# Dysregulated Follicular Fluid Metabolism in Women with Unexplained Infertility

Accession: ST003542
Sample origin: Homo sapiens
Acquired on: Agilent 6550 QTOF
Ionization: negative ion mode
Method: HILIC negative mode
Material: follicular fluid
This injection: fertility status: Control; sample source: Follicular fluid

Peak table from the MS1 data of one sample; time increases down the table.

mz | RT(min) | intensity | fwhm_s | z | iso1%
926.0620 | 3.35 | 4.6e2 | 10 | - | -
480.9987 | 3.35 | 3.8e2 | 13 | - | -
165.0385 | 3.39 | 1.1e3 | 11 | - | -
193.0508 | 3.39 | 4.1e2 | 23 | - | -
301.8251 | 3.39 | 3.5e2 | 8 | - | -
185.8754 | 3.40 | 6.6e2 | 30 | - | -
573.9247 | 3.40 | 5.3e2 | 16 | - | -
162.9980 | 3.40 | 4.7e2 | 21 | - | -
118.0499 | 3.40 | 3.2e2 | 18 | - | -
269.8773 | 3.45 | 9.5e2 | 10 | - | -
610.0593 | 3.45 | 6.3e2 | 46 | - | -
103.0389 | 3.47 | 9.5e2 | 14 | - | -
239.0652 | 3.47 | 7.4e2 | 12 | - | -
631.0958 | 3.47 | 6.5e2 | 10 | - | -
225.8976 | 3.47 | 4.6e2 | 16 | - | -
217.0803 | 3.48 | 8.2e2 | 8 | - | -
195.0501 | 3.48 | 6.2e2 | 21 | - | -
128.8921 | 3.48 | 5.3e2 | 14 | - | -
318.0763 | 3.48 | 4.3e2 | 14 | - | -
136.9312 | 3.48 | 4.0e2 | 15 | - | -
154.9695 | 3.52 | 6.2e2 | 27 | - | -
126.8803 | 3.52 | 3.9e2 | 38 | - | -
206.9722 | 3.52 | 2.7e2 | 12 | - | -
164.9559 | 3.56 | 6.3e2 | 24 | - | -
215.0323 | 3.56 | 5.4e2 | 13 | - | -
176.0439 | 3.56 | 4.5e2 | 17 | - | -
151.9176 | 3.56 | 4.3e2 | 24 | - | -
161.9472 | 3.56 | 3.0e2 | 8 | - | -
180.9726 | 3.58 | 8.4e2 | 68 | - | -
245.1124 | 3.58 | 7.9e2 | 10 | - | -
138.8679 | 3.58 | 5.1e2 | 8 | - | -
166.9212 | 3.60 | 1.1e3 | 25 | - | -
239.0859 | 3.60 | 7.0e2 | 13 | - | -
231.8683 | 3.61 | 4.7e2 | 14 | - | -
137.0218 | 3.61 | 3.5e2 | 9 | - | -
283.2629 | 3.63 | 7.9e2 | 113 | - | -
230.9570 | 3.63 | 4.5e2 | 33 | - | -
140.9161 | 3.63 | 4.5e2 | 17 | - | -
163.0036 | 3.63 | 3.8e2 | 7 | - | -
162.0185 | 3.65 | 6.9e2 | 137 | - | -
